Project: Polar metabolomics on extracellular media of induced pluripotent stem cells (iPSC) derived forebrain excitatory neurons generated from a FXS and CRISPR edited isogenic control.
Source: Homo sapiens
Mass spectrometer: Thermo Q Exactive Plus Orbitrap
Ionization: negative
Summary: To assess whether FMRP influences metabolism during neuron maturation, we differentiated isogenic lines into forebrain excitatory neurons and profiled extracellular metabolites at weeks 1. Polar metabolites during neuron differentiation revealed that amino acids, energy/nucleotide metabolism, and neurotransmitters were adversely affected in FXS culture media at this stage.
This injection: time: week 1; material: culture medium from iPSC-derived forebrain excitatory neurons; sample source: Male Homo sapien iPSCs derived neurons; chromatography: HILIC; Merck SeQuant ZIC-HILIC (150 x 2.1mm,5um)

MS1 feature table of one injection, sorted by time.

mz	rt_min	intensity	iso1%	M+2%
188.082	12.30	3.7e4	-	-
265.085	12.30	3.6e4	-	-
186.041	12.30	3.6e4	-	-
192.088	12.30	3.5e4	-	-
123.038	12.30	3.5e4	-	-
195.067	12.30	3.5e4	-	-
211.062	12.30	3.4e4	-	-
206.068	12.30	3.4e4	-	-
218.104	12.30	3.4e4	-	-
278.116	12.30	3.3e4	-	-
109.003	12.30	3.3e4	-	-
199.081	12.30	3.3e4	-	-
76.990	12.30	3.1e4	-	-
148.961	12.33	6.4e4	-	-
246.930	12.33	5.3e4	-	-
164.065	12.33	5.1e4	-	-
108.032	12.33	4.8e4	-	-
231.089	12.33	4.5e4	-	-
146.046	12.33	4.3e4	-	-
152.071	12.33	3.5e4	-	-
115.014	12.33	3.3e4	-	-
199.098	12.33	3.2e4	-	-
74.992	12.35	1.7e5	-	-
164.939	12.35	3.8e4	-	-
200.173	12.40	3.8e4	-	-
122.975	12.40	3.6e4	-	-
140.977	12.42	3.3e4	-	-
117.020	12.45	1.4e5	-	-
88.969	12.45	4.6e4	-	-
178.073	12.45	4.0e4	-	-
106.036	12.45	3.7e4	-	-
122.054	12.45	3.4e4	-	-
234.100	12.45	3.3e4	-	-
118.926	12.45	3.2e4	-	-
111.055	12.47	1.0e5	-	-
76.003	12.47	6.4e4	-	-
123.030	12.47	5.2e4	-	-
218.104	12.47	5.0e4	-	-
189.041	12.47	4.9e4	-	-
187.073	12.47	4.6e4	-	-
158.054	12.47	4.4e4	-	-
192.077	12.47	4.3e4	-	-
119.035	12.47	4.0e4	-	-
72.008	12.47	3.8e4	-	-
95.060	12.47	3.8e4	-	-
131.043	12.47	3.6e4	-	-
215.057	12.47	3.5e4	-	-
180.041	12.47	3.2e4	-	-
139.014	12.47	3.1e4	-	-
127.014	12.47	3.1e4	-	-
72.992	12.49	3.3e4	-	-
152.001	12.52	6.8e4	-	-
173.957	12.52	3.5e4	-	-
294.179	12.54	3.9e4	-	-
117.020	12.57	1.2e5	-	-
141.030	12.57	4.8e4	-	-
182.056	12.57	4.7e4	-	-
155.045	12.57	4.3e4	-	-
283.074	12.57	3.9e4	-	-
122.054	12.57	3.9e4	-	-
168.077	12.57	3.4e4	-	-
153.066	12.57	3.3e4	-	-
94.003	12.59	1.5e5	-	-
104.024	12.59	7.2e4	-	-
98.035	12.59	6.1e4	-	-
94.040	12.59	5.8e4	-	-
97.003	12.59	5.7e4	-	-
84.019	12.59	5.6e4	-	-
126.030	12.59	5.5e4	-	-
153.030	12.59	5.3e4	-	-
93.044	12.59	4.7e4	-	-
109.003	12.59	4.5e4	-	-
207.088	12.59	4.5e4	-	-
174.041	12.59	4.2e4	-	-
160.070	12.59	4.1e4	-	-
191.019	12.59	3.7e4	-	-
211.097	12.59	3.7e4	-	-
137.071	12.59	3.2e4	-	-
96.044	12.59	3.1e4	-	-
199.133	12.59	3.1e4	-	-
263.125	12.60	7.6e4	6	-
291.055	12.61	7.6e4	-	-
221.154	12.61	6.5e4	-	-
130.050	12.61	5.1e4	-	-
331.184	12.61	4.9e4	-	-
395.251	12.61	3.9e4	-	-
163.039	12.61	3.3e4	-	-
387.154	12.61	3.3e4	-	-
146.094	12.61	3.2e4	-	-
287.039	12.61	3.2e4	-	-
245.079	12.61	3.2e4	-	-
185.090	12.64	1.6e5	-	-
203.088	12.64	1.3e5	-	-
151.117	12.64	9.0e4	-	-
243.081	12.64	8.9e4	-	-
319.064	12.64	8.9e4	-	-
165.091	12.64	6.7e4	-	-
125.899	12.64	4.2e4	-	-
91.039	12.64	3.5e4	-	-
167.107	12.64	3.1e4	-	-
169.097	12.66	2.6e5	-	-
146.965	12.66	1.4e5	-	-
237.089	12.66	9.4e4	-	-
100.932	12.66	5.6e4	-	-
227.105	12.66	5.3e4	-	-
281.116	12.66	3.8e4	-	-
181.051	12.66	3.8e4	-	-
110.071	12.66	3.7e4	-	-
238.084	12.66	3.5e4	-	-
230.076	12.69	1.4e5	-	-
219.066	12.69	1.1e5	-	-
238.128	12.69	4.6e4	-	-
115.920	12.69	4.1e4	-	-
371.176	12.69	3.6e4	-	-
325.031	12.69	3.1e4	-	-
235.121	12.71	1.7e5	-	-
123.901	12.71	1.1e5	-	-
265.057	12.71	6.3e4	-	-
285.038	12.71	3.3e4	-	-
151.039	12.71	3.3e4	-	-
105.935	12.74	9.7e4	-	-
259.059	12.74	6.5e4	-	-
314.190	12.74	5.0e4	-	-
257.116	12.76	4.9e4	-	-
168.041	12.76	4.6e4	-	-
186.067	12.76	4.2e4	-	-
240.100	12.76	3.6e4	-	-
76.003	12.78	5.5e4	-	-
93.044	12.78	5.4e4	-	-
215.068	12.78	4.8e4	-	-
109.003	12.78	4.5e4	-	-
119.043	12.78	4.2e4	-	-
137.054	12.78	4.1e4	-	-
160.070	12.78	4.0e4	-	-
122.054	12.78	4.0e4	-	-
178.073	12.78	4.0e4	-	-
257.079	12.78	3.7e4	-	-
163.050	12.78	3.7e4	-	-
195.067	12.78	3.3e4	-	-
106.048	12.78	3.3e4	-	-
159.893	12.81	4.5e4	-	-
164.065	12.81	3.8e4	-	-
122.071	12.83	4.5e4	-	-
123.038	12.83	3.9e4	-	-
96.959	12.83	3.5e4	-	-
117.019	12.86	1.5e5	-	-
134.071	12.86	1.1e5	-	-
201.089	12.86	5.2e4	-	-
115.014	12.86	4.9e4	-	-
97.003	12.86	4.9e4	-	-
217.084	12.86	4.7e4	-	-
84.019	12.86	4.4e4	-	-
135.038	12.86	4.1e4	-	-
144.019	12.86	3.9e4	-	-
254.105	12.86	3.9e4	-	-
153.066	12.86	3.7e4	-	-
156.041	12.86	3.5e4	-	-
149.082	12.86	3.3e4	-	-
248.079	12.86	3.2e4	-	-
126.055	12.88	1.6e5	-	-
262.908	12.88	3.7e4	-	-
195.067	12.88	3.4e4	-	-
196.935	12.90	5.5e4	-	-
246.930	12.93	3.4e4	-	-
206.046	12.93	3.3e4	-	-
185.154	12.95	5.1e4	-	-
103.039	12.95	3.3e4	-	-
151.075	12.98	4.7e4	-	-
125.899	12.98	4.0e4	-	-
241.084	13.00	8.8e4	-	-
239.105	13.00	7.3e4	-	-
249.089	13.00	4.2e4	-	-
257.079	13.00	3.7e4	-	-
280.096	13.00	3.5e4	-	-
270.111	13.00	3.4e4	-	-
187.062	13.02	2.8e5	-	-
202.073	13.02	2.8e5	-	-
161.046	13.02	2.6e5	-	-
110.035	13.02	2.5e5	-	-
144.056	13.02	2.5e5	-	-
146.035	13.02	2.5e5	-	-
137.035	13.02	2.4e5	-	-
198.078	13.02	2.4e5	-	-
133.040	13.02	2.4e5	-	-
125.035	13.02	2.3e5	-	-
216.089	13.02	2.3e5	-	-
173.082	13.02	2.1e5	-	-
146.071	13.02	2.1e5	-	-
184.062	13.02	2.0e5	-	-
214.073	13.02	1.9e5	-	-
164.046	13.02	1.9e5	-	-
190.073	13.02	1.9e5	-	-
188.057	13.02	1.9e5	-	-
201.078	13.02	1.8e5	-	-
152.046	13.02	1.8e5	-	-
138.066	13.02	1.8e5	-	-
158.046	13.02	1.7e5	-	-
228.089	13.02	1.7e5	-	-
94.003	13.02	1.6e5	-	-
210.078	13.02	1.6e5	-	-
135.055	13.02	1.6e5	-	-
225.089	13.02	1.6e5	13	-
97.039	13.02	1.6e5	-	-
166.061	13.02	1.5e5	-	-
123.019	13.02	1.5e5	-	-
174.066	13.02	1.5e5	-	-
117.020	13.02	1.5e5	-	-
150.030	13.02	1.5e5	-	-
89.013	13.02	1.4e5	-	-
205.073	13.02	1.4e5	-	-
120.019	13.02	1.4e5	-	-
139.050	13.02	1.4e5	-	-
183.067	13.02	1.4e5	-	-
138.030	13.02	1.4e5	-	-
134.071	13.02	1.4e5	-	-
147.030	13.02	1.4e5	-	-
135.030	13.02	1.4e5	-	-
96.008	13.02	1.4e5	-	-
212.094	13.02	1.3e5	-	-
160.062	13.02	1.3e5	-	-
159.030	13.02	1.3e5	-	-
156.056	13.02	1.2e5	-	-
191.057	13.02	1.2e5	-	-
172.051	13.02	1.2e5	-	-
174.078	13.02	1.2e5	-	-
119.060	13.02	1.2e5	-	-
211.073	13.02	1.2e5	-	-
135.019	13.02	1.1e5	-	-
140.045	13.02	1.1e5	-	-
114.018	13.02	1.1e5	-	-
161.082	13.02	1.1e5	-	-
158.035	13.02	1.1e5	-	-
203.093	13.02	1.1e5	-	-
169.051	13.02	1.1e5	-	-
162.078	13.02	1.0e5	-	-
193.072	13.02	1.0e5	-	-
143.035	13.02	1.0e5	-	-
226.073	13.02	9.7e4	-	-
135.067	13.02	9.6e4	-	-
199.073	13.02	9.3e4	-	-
217.073	13.02	9.2e4	-	-
98.035	13.02	9.2e4	-	-
96.055	13.02	9.1e4	-	-
164.082	13.02	9.1e4	-	-
176.057	13.02	8.8e4	-	-
213.078	13.02	8.7e4	-	-
203.057	13.02	8.7e4	-	-
176.082	13.02	8.6e4	-	-
191.093	13.02	8.6e4	-	-
177.041	13.02	8.5e4	-	-
232.084	13.02	8.5e4	-	-
127.050	13.02	8.3e4	-	-
104.024	13.02	8.2e4	-	-
151.061	13.02	8.1e4	-	-
182.046	13.02	7.9e4	-	-
137.046	13.02	7.5e4	-	-
189.041	13.02	7.4e4	-	-
190.062	13.02	7.0e4	-	-
218.068	13.02	7.0e4	-	-
79.029	13.02	6.9e4	-	-
219.088	13.02	6.7e4	-	-
188.093	13.02	6.6e4	-	-
242.105	13.02	6.6e4	-	-
180.077	13.02	6.4e4	-	-
223.073	13.02	6.4e4	-	-
215.093	13.02	6.3e4	-	-
146.046	13.02	6.2e4	-	-
224.094	13.02	6.2e4	-	-
144.019	13.02	6.0e4	-	-
119.035	13.02	6.0e4	-	-
108.032	13.02	5.8e4	-	-
192.077	13.02	5.6e4	-	-
197.058	13.02	5.5e4	-	-
246.100	13.02	5.5e4	-	-
234.100	13.02	5.1e4	-	-
186.067	13.02	5.0e4	-	-
126.030	13.02	5.0e4	-	-
174.041	13.02	5.0e4	-	-
178.073	13.02	5.0e4	-	-
218.104	13.02	5.0e4	-	-
231.089	13.02	5.0e4	-	-
182.056	13.02	4.9e4	-	-
215.057	13.02	4.8e4	-	-
112.050	13.02	4.8e4	-	-
238.073	13.02	4.7e4	-	-
168.041	13.02	4.7e4	-	-
207.088	13.02	4.6e4	-	-
195.067	13.02	4.6e4	-	-
180.041	13.02	4.5e4	-	-
201.089	13.02	4.5e4	-	-
197.083	13.02	4.4e4	-	-
94.037	13.02	4.4e4	-	-
222.078	13.02	4.4e4	-	-
164.057	13.02	4.4e4	-	-
181.051	13.02	4.4e4	-	-
127.014	13.02	4.2e4	-	-
187.098	13.02	3.9e4	-	-
238.085	13.02	3.8e4	-	-
231.100	13.02	3.8e4	-	-
204.052	13.02	3.6e4	-	-
266.116	13.02	3.6e4	-	-
226.109	13.02	3.4e4	-	-
216.052	13.02	3.4e4	-	-
110.071	13.02	3.4e4	-	-
170.072	13.02	3.4e4	-	-
72.992	13.02	3.3e4	-	-
225.078	13.02	3.3e4	-	-
265.084	13.02	3.3e4	-	-
108.055	13.05	1.5e5	-	-
230.105	13.05	8.6e4	-	-
165.041	13.05	5.9e4	-	-
221.068	13.05	4.3e4	-	-
256.084	13.05	4.3e4	-	-
258.100	13.05	4.0e4	-	-
153.066	13.05	3.6e4	-	-
229.073	13.05	3.4e4	-	-
96.044	13.05	3.2e4	-	-
119.043	13.10	5.0e4	-	-
136.098	13.10	3.6e4	-	-
235.079	13.12	1.5e5	-	-
213.084	13.12	8.8e4	-	-
341.192	13.12	5.1e4	12	-
128.071	13.12	4.7e4	-	-
77.968	13.12	3.4e4	-	-
241.092	13.12	3.2e4	-	-
263.125	13.15	1.1e5	-	-
281.151	13.15	3.8e4	-	-
188.046	13.15	3.3e4	-	-
173.957	13.15	3.2e4	-	-
278.116	13.15	3.2e4	-	-
211.097	13.15	3.2e4	-	-
258.082	13.17	1.7e5	-	-
178.059	13.17	1.6e5	-	-
179.124	13.17	1.5e5	-	-
154.946	13.17	1.3e5	-	-
391.180	13.17	7.0e4	-	-
174.101	13.17	6.9e4	-	-
155.065	13.17	4.5e4	-	-
107.933	13.17	4.4e4	-	-
239.040	13.17	3.5e4	-	-
156.077	13.19	1.4e5	-	-
384.193	13.19	4.0e4	-	-
213.186	13.19	3.7e4	-	-
347.216	13.22	3.8e4	-	-
229.062	13.24	9.6e4	-	-
301.051	13.24	7.5e4	-	-
269.055	13.24	4.5e4	-	-
72.992	13.24	3.3e4	-	-
165.077	13.27	1.0e5	-	-
110.043	13.27	9.3e4	-	-
115.014	13.27	8.2e4	-	-
253.077	13.27	7.9e4	-	-
76.003	13.27	7.3e4	-	-
141.030	13.27	6.0e4	-	-
293.063	13.27	5.9e4	-	-
168.041	13.27	5.5e4	-	-
251.105	13.27	5.3e4	-	-
131.043	13.27	4.7e4	-	-
126.019	13.27	4.7e4	-	-
182.056	13.27	4.2e4	-	-
335.027	13.27	4.0e4	-	-
194.056	13.27	3.8e4	-	-
123.038	13.27	3.8e4	-	-
295.034	13.27	3.6e4	-	-
224.057	13.27	3.6e4	-	-
106.044	13.27	3.6e4	-	-
127.014	13.27	3.5e4	-	-
72.008	13.27	3.4e4	-	-
84.027	13.27	3.3e4	-	-
121.028	13.29	2.2e5	-	-
151.039	13.29	3.9e4	-	-
213.186	13.31	3.7e4	-	-
156.894	13.36	3.3e4	-	-
221.104	13.41	5.0e4	-	-
186.067	13.41	4.8e4	-	-
109.003	13.41	4.3e4	-	-
188.046	13.41	3.8e4	-	-
220.101	13.41	3.7e4	-	-
72.992	13.41	3.7e4	-	-
160.892	13.41	3.6e4	-	-
176.065	13.41	3.6e4	-	-
106.036	13.41	3.5e4	-	-
165.018	13.41	3.4e4	-	-
186.041	13.41	3.3e4	-	-
159.893	13.41	3.3e4	-	-
181.051	13.41	3.2e4	-	-
71.012	13.43	3.4e4	-	-
170.071	13.43	3.4e4	-	-
211.097	13.43	3.3e4	-	-
124.014	13.43	3.3e4	-	-
206.068	13.48	4.0e4	-	-
153.066	13.48	3.6e4	-	-
141.066	13.51	4.7e4	-	-
152.001	13.51	3.8e4	-	-
128.932	13.53	2.5e5	-	-
74.992	13.53	1.6e5	-	-
151.076	13.53	4.0e4	-	-
213.186	13.53	3.6e4	-	-
96.959	13.53	3.2e4	-	-
253.084	13.55	6.7e4	-	-
